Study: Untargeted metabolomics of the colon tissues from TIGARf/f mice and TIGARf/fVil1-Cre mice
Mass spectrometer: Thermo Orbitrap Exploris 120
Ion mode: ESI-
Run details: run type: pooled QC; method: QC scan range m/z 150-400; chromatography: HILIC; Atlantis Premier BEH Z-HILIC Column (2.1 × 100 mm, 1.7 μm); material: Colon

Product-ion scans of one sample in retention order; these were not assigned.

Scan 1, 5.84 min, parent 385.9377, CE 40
data = [(78.9593, 106), (120.1003, 28), (201.0713, 542), (202.0788, 928), (203.0871, 999), (260.8911, 88), (353.1099, 30)]

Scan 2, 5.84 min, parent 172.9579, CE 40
data = [(59.0143, 636), (107.9634, 533), (108.9907, 999), (147.1710, 620)]

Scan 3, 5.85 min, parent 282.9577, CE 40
data = [(59.0139, 196), (78.9591, 350), (115.0765, 29), (115.9682, 30), (200.9554, 232), (201.0715, 566), (202.0788, 968), (203.0872, 999), (235.2975, 28)]

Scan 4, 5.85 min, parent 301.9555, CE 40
data = [(61.9886, 32), (117.1167, 28), (201.0715, 439), (202.0788, 939), (202.9782, 42), (203.0873, 999)]

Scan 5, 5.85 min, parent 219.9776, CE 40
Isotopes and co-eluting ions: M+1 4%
data = [(61.9884, 226), (133.8901, 26), (143.0117, 26), (201.0713, 483), (202.0788, 818), (202.9777, 43), (203.0871, 999)]

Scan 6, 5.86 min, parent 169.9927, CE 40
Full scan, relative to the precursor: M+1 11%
data = [(52.5022, 872), (54.4423, 842), (67.9538, 774), (88.1005, 771), (104.7943, 939), (163.3323, 999)]

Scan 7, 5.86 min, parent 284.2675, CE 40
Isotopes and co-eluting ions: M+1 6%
data = [(185.8023, 31), (201.0715, 535), (202.0788, 879), (202.9783, 34), (203.0869, 999), (284.2682, 91)]

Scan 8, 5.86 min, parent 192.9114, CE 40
data = [(53.4680, 383), (63.1145, 383), (79.3299, 404), (131.7882, 383), (132.4019, 336), (174.9017, 999), (192.9117, 866)]

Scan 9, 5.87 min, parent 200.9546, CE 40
data = [(59.0139, 999), (75.0762, 32), (78.9591, 190), (115.0701, 35), (157.0355, 33)]

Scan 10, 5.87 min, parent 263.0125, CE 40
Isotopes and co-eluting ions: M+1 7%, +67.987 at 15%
data = [(59.0141, 68), (201.0716, 676), (202.0788, 978), (203.0875, 999)]

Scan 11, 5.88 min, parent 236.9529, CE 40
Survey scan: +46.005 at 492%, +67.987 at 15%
data = [(59.0140, 70), (116.9285, 277), (201.0711, 518), (202.0788, 976), (202.9782, 34), (203.0870, 999), (219.0815, 44)]

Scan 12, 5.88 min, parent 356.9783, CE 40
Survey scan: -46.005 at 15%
data = [(59.0140, 126), (104.8552, 27), (192.9733, 54), (201.0716, 488), (202.0788, 999), (202.9764, 27), (203.0871, 933), (274.9737, 32), (294.8098, 28)]

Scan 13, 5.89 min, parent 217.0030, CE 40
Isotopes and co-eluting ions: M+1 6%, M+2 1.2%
data = [(59.0140, 111), (60.0172, 47), (149.1894, 29), (201.0715, 544), (202.0788, 999), (203.0874, 942)]

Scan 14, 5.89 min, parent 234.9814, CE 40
data = [(59.0140, 218), (131.9728, 29), (168.9896, 67), (201.0716, 539), (202.0788, 999), (203.0872, 940)]

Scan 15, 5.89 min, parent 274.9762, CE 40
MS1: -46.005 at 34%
data = [(59.0140, 50), (104.1346, 26), (201.0718, 487), (202.0788, 950), (202.9773, 44), (203.0870, 999), (236.1219, 35)]

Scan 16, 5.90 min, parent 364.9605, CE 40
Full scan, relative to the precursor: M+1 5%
data = [(59.0140, 114), (78.9592, 167), (118.9696, 58), (200.9559, 155), (201.0257, 30), (201.0719, 422), (202.0788, 871), (203.0504, 37), (203.0872, 999), (219.0855, 31), (282.9579, 100)]

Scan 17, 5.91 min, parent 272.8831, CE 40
data = [(54.9893, 30), (116.9287, 357), (138.9589, 32), (201.0716, 664), (202.0788, 999), (203.0874, 993), (272.8829, 71)]

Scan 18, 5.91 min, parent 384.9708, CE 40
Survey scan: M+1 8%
data = [(201.0712, 559), (202.0788, 913), (203.0512, 34), (203.0870, 999)]

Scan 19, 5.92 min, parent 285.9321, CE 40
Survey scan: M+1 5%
data = [(61.9885, 199), (118.9706, 27), (151.0088, 32), (201.0713, 518), (202.0788, 886), (202.9783, 35), (203.0524, 35), (203.0872, 999)]

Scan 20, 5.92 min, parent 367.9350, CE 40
data = [(59.0082, 30), (61.9883, 163), (115.8589, 32), (169.9748, 28), (201.0714, 524), (202.0788, 925), (203.0508, 44), (203.0868, 999), (219.0834, 45)]

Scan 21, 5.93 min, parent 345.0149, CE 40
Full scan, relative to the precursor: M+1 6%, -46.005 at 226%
data = [(56.0363, 32), (59.0140, 184), (108.9700, 30), (141.0174, 138), (159.0899, 27), (201.0713, 511), (201.0929, 50), (202.0788, 837), (203.0527, 35), (203.0873, 999)]

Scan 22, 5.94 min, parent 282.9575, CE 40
data = [(59.0139, 229), (65.9853, 34), (78.9592, 245), (200.9557, 210), (201.0268, 47), (201.0712, 478), (202.0788, 912), (203.0871, 999), (227.7660, 35)]

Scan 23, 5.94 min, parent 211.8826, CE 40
data = [(63.9624, 41), (105.9095, 34), (117.0268, 36), (126.9053, 148), (175.1395, 36), (201.0712, 619), (202.0788, 921), (203.0872, 999)]

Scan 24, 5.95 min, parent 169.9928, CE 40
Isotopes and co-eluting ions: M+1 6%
data = [(84.8966, 970), (130.1024, 999)]

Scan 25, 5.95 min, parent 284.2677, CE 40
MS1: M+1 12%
data = [(59.0311, 37), (111.0581, 33), (201.0713, 619), (202.0788, 945), (203.0872, 999), (284.2688, 108)]

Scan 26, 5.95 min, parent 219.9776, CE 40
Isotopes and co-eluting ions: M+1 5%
data = [(61.9886, 306), (120.9325, 36), (201.0721, 450), (202.0788, 999), (203.0874, 955)]

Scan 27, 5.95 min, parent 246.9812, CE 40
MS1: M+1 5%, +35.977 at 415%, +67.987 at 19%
data = [(59.0140, 76), (83.0307, 36), (201.0714, 572), (202.0788, 999), (203.0871, 986)]

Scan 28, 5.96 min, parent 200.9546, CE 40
data = [(59.0140, 999), (63.9600, 34), (78.9595, 99)]

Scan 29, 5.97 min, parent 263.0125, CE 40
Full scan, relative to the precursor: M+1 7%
data = [(51.9626, 36), (59.0141, 155), (75.0027, 36), (98.8991, 36), (141.0169, 45), (201.0714, 503), (202.0788, 899), (203.0875, 999)]

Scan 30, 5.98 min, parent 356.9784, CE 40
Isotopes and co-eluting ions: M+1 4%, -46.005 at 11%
data = [(59.0139, 153), (121.0303, 38), (135.0119, 32), (141.0165, 68), (192.9734, 76), (201.0713, 640), (201.0926, 51), (202.0788, 999), (203.0874, 939), (217.2400, 28), (219.0801, 31), (274.9774, 33)]

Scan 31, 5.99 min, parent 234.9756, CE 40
data = [(59.0141, 53), (99.8887, 27), (116.9286, 306), (190.0412, 29), (201.0714, 583), (202.0788, 886), (202.9780, 33), (203.0871, 999), (219.0805, 26)]

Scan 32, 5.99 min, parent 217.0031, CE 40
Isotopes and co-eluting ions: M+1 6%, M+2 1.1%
data = [(59.0141, 82), (77.0266, 24), (201.0716, 450), (202.0788, 873), (203.0512, 28), (203.0871, 999)]

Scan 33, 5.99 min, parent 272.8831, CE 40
data = [(67.9734, 28), (116.9287, 329), (201.0717, 502), (202.0788, 930), (203.0874, 999), (254.2491, 28), (269.7278, 25), (272.8837, 39)]

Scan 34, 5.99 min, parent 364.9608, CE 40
data = [(59.0140, 119), (70.0607, 26), (78.9593, 110), (200.9531, 112), (201.0251, 36), (201.0714, 524), (202.0788, 983), (203.0871, 999), (226.0045, 34), (282.9568, 87)]

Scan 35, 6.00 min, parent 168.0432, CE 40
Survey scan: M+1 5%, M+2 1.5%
data = [(70.3183, 43), (78.4253, 43), (78.9592, 999), (95.7575, 51), (105.0772, 44), (168.0449, 53)]

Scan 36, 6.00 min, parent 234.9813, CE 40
data = [(54.9796, 28), (59.0140, 185), (77.9452, 28), (92.9024, 29), (168.9902, 48), (201.0715, 551), (202.0788, 950), (202.9769, 33), (203.0875, 999)]

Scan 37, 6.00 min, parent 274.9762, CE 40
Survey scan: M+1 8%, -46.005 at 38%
data = [(59.0139, 54), (71.9167, 26), (105.1312, 26), (116.9287, 33), (201.0717, 472), (202.0788, 997), (202.9739, 28), (203.0527, 33), (203.0872, 999), (240.1646, 28)]

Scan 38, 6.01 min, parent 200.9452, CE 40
data = [(59.0139, 999), (78.9594, 105), (157.0355, 57)]

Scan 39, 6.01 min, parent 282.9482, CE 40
data = [(59.0141, 150), (78.9591, 147), (200.9536, 100), (201.0256, 29), (201.0718, 605), (202.0788, 999), (203.0872, 997)]

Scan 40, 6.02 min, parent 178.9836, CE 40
data = [(78.9595, 366), (80.0622, 301), (87.0090, 999), (89.0248, 303), (96.9698, 495), (161.0457, 633)]
